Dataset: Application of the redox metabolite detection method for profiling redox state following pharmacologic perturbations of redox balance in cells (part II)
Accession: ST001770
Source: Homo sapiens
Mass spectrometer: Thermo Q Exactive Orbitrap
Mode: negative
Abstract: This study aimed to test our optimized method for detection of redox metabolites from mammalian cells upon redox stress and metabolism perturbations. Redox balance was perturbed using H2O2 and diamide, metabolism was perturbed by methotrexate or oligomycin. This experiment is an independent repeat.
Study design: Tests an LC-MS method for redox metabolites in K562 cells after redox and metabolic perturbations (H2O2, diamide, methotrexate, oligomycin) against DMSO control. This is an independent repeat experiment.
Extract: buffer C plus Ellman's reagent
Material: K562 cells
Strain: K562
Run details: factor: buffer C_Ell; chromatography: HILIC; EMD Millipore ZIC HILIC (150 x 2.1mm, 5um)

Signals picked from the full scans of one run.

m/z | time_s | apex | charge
871.282 | 583 | 3.5e5 | -
306.052 | 583 | 2.6e5 | -
429.132 | 583 | 1.0e5 | -
226.018 | 583 | 8.1e4 | -
315.070 | 583 | 6.8e4 | -
315.081 | 584 | 4.1e5 | -
514.139 | 584 | 3.0e5 | 1
476.166 | 584 | 8.6e4 | -
156.030 | 585 | 1.1e6 | -
146.040 | 585 | 1.0e6 | -
91.022 | 585 | 9.8e5 | -
168.028 | 585 | 7.9e5 | -
112.040 | 585 | 5.4e5 | -
152.060 | 585 | 5.4e5 | -
114.056 | 585 | 2.5e5 | -
533.139 | 585 | 2.4e5 | 1
170.010 | 585 | 2.3e5 | -
322.079 | 585 | 2.3e5 | -
357.108 | 585 | 2.1e5 | -
228.065 | 585 | 1.9e5 | -
227.202 | 585 | 1.8e5 | -
146.093 | 585 | 1.7e5 | -
118.051 | 585 | 1.7e5 | -
145.999 | 585 | 1.5e5 | -
343.077 | 585 | 1.2e5 | -
401.103 | 585 | 1.0e5 | -
366.129 | 585 | 9.1e4 | -
268.076 | 585 | 8.8e4 | -
527.128 | 585 | 8.1e4 | -
278.047 | 585 | 8.0e4 | -
484.147 | 585 | 7.4e4 | -
250.093 | 585 | 7.2e4 | -
489.118 | 585 | 6.9e4 | -
174.035 | 587 | 8.4e5 | -
143.108 | 587 | 8.3e5 | -
131.083 | 587 | 8.1e5 | -
174.089 | 587 | 6.8e5 | -
481.040 | 587 | 4.0e5 | 2
174.051 | 587 | 2.9e5 | -
357.155 | 587 | 2.0e5 | -
334.072 | 587 | 1.8e5 | -
98.025 | 587 | 1.6e5 | -
316.085 | 587 | 9.0e4 | -
249.150 | 587 | 7.4e4 | -
397.131 | 587 | 7.2e4 | -
255.233 | 589 | 4.3e5 | 1
388.094 | 589 | 3.0e5 | -
381.543 | 589 | 2.5e5 | 2
343.092 | 589 | 1.4e5 | -
303.012 | 589 | 1.4e5 | -
264.161 | 589 | 1.3e5 | -
342.056 | 589 | 1.1e5 | -
236.037 | 589 | 7.2e4 | -
372.056 | 589 | 7.0e4 | -
220.147 | 589 | 6.5e4 | -
267.072 | 591 | 5.8e5 | 1
300.049 | 591 | 2.2e5 | -
334.126 | 591 | 1.4e5 | -
482.038 | 591 | 1.4e5 | -
342.558 | 591 | 1.1e5 | -
323.062 | 591 | 1.1e5 | -
443.105 | 591 | 1.1e5 | -
708.108 | 591 | 1.1e5 | -
76.238 | 591 | 1.0e5 | -
376.043 | 591 | 1.0e5 | -
406.010 | 591 | 9.5e4 | -
487.127 | 591 | 9.1e4 | -
366.068 | 591 | 8.4e4 | -
154.994 | 591 | 8.0e4 | -
307.115 | 591 | 7.7e4 | -
392.053 | 591 | 7.3e4 | -
454.572 | 591 | 7.0e4 | -
493.024 | 591 | 6.4e4 | -
360.047 | 592 | 1.6e5 | -
374.042 | 592 | 1.3e5 | -
491.129 | 592 | 9.1e4 | -
628.073 | 592 | 8.2e4 | -
278.999 | 592 | 6.4e4 | -
160.062 | 593 | 4.7e5 | -
154.012 | 593 | 3.5e5 | -
252.022 | 593 | 2.1e5 | -
161.009 | 593 | 2.0e5 | -
503.005 | 593 | 1.9e5 | -
393.049 | 593 | 1.8e5 | -
105.997 | 593 | 1.7e5 | -
308.063 | 593 | 1.7e5 | -
835.138 | 593 | 1.7e5 | -
354.073 | 593 | 1.6e5 | -
353.054 | 593 | 1.3e5 | -
198.986 | 593 | 1.3e5 | -
304.038 | 593 | 1.2e5 | -
270.074 | 593 | 1.2e5 | -
223.029 | 593 | 1.1e5 | -
254.078 | 593 | 9.7e4 | -
284.054 | 593 | 9.6e4 | -
250.145 | 593 | 8.9e4 | -
361.048 | 593 | 7.9e4 | -
283.105 | 593 | 6.7e4 | -
301.066 | 593 | 6.5e4 | -
330.045 | 594 | 1.3e5 | -
272.054 | 595 | 1.0e6 | 1
525.038 | 595 | 8.3e5 | 1
412.065 | 595 | 6.5e5 | 1
123.999 | 595 | 6.4e5 | -
197.057 | 595 | 5.4e5 | -
260.071 | 595 | 5.0e5 | 1
375.038 | 595 | 4.5e5 | -
137.041 | 595 | 4.3e5 | -
286.051 | 595 | 4.1e5 | -
226.084 | 595 | 3.8e5 | -
315.096 | 595 | 3.2e5 | -
459.066 | 595 | 2.9e5 | -
214.084 | 595 | 2.7e5 | -
199.991 | 595 | 2.6e5 | -
108.004 | 595 | 2.3e5 | -
369.057 | 595 | 2.1e5 | -
507.049 | 595 | 2.0e5 | 1
389.013 | 595 | 1.7e5 | -
287.050 | 595 | 1.7e5 | -
203.050 | 595 | 1.7e5 | -
205.529 | 595 | 1.7e5 | -
125.766 | 595 | 1.6e5 | -
202.036 | 595 | 1.6e5 | -
235.122 | 595 | 1.5e5 | -
160.008 | 595 | 1.5e5 | -
277.057 | 595 | 1.4e5 | -
151.994 | 595 | 1.4e5 | -
179.046 | 595 | 1.3e5 | -
169.062 | 595 | 1.2e5 | -
395.969 | 595 | 1.1e5 | -
153.067 | 595 | 9.7e4 | -
256.236 | 595 | 8.9e4 | -
249.150 | 595 | 8.8e4 | -
396.962 | 595 | 8.6e4 | -
76.017 | 595 | 8.1e4 | -
364.992 | 595 | 8.0e4 | -
253.002 | 595 | 7.8e4 | -
320.063 | 595 | 7.8e4 | -
135.045 | 595 | 7.2e4 | -
326.043 | 595 | 7.0e4 | -
239.140 | 595 | 6.9e4 | -
73.030 | 598 | 1.0e6 | -
675.073 | 598 | 6.8e5 | 1
75.009 | 598 | 6.4e5 | -
503.085 | 598 | 6.3e5 | -
154.012 | 598 | 3.5e5 | -
154.996 | 598 | 2.9e5 | -
343.021 | 598 | 1.8e5 | -
168.082 | 598 | 1.6e5 | -
210.034 | 598 | 1.4e5 | -
168.013 | 598 | 1.4e5 | -
502.024 | 598 | 1.3e5 | -
200.986 | 598 | 1.2e5 | -
132.041 | 598 | 9.0e4 | -
212.003 | 598 | 8.5e4 | -
142.999 | 598 | 7.3e4 | -
236.037 | 598 | 6.7e4 | -
697.055 | 598 | 6.7e4 | -
387.067 | 598 | 6.3e4 | -
275.013 | 598 | 5.9e4 | -
435.079 | 600 | 8.1e5 | 1
446.034 | 600 | 6.1e5 | -
841.125 | 600 | 5.7e5 | 1
229.012 | 600 | 3.6e5 | -
363.034 | 600 | 3.4e5 | -
520.122 | 600 | 2.0e5 | -
447.992 | 600 | 1.7e5 | 1
930.089 | 600 | 1.3e5 | -
251.052 | 600 | 1.1e5 | -
274.057 | 600 | 9.9e4 | -
503.115 | 600 | 9.7e4 | -
323.062 | 600 | 8.7e4 | -
381.045 | 600 | 8.6e4 | -
319.031 | 600 | 8.2e4 | -
333.019 | 600 | 6.0e4 | -
509.069 | 601 | 1.5e5 | -
513.088 | 602 | 4.1e5 | 1
337.077 | 602 | 1.5e5 | -
466.003 | 602 | 1.3e5 | -
290.968 | 602 | 9.0e4 | -
226.018 | 602 | 8.3e4 | -
158.127 | 602 | 8.1e4 | -
473.080 | 602 | 7.8e4 | -
365.049 | 602 | 5.9e4 | -
675.123 | 603 | 1.7e5 | 1
382.043 | 603 | 1.5e5 | -
341.110 | 603 | 9.2e4 | -
542.108 | 603 | 8.2e4 | -
569.128 | 603 | 6.0e4 | -
112.052 | 604 | 9.9e5 | -
211.002 | 604 | 4.4e5 | -
346.057 | 604 | 4.1e5 | 1
386.064 | 604 | 2.7e5 | -
429.059 | 604 | 2.7e5 | -
487.101 | 604 | 2.6e5 | -
529.083 | 604 | 1.9e5 | 1
166.015 | 604 | 1.6e5 | -
449.071 | 604 | 1.3e5 | -
925.131 | 604 | 1.2e5 | -
731.161 | 604 | 1.1e5 | -
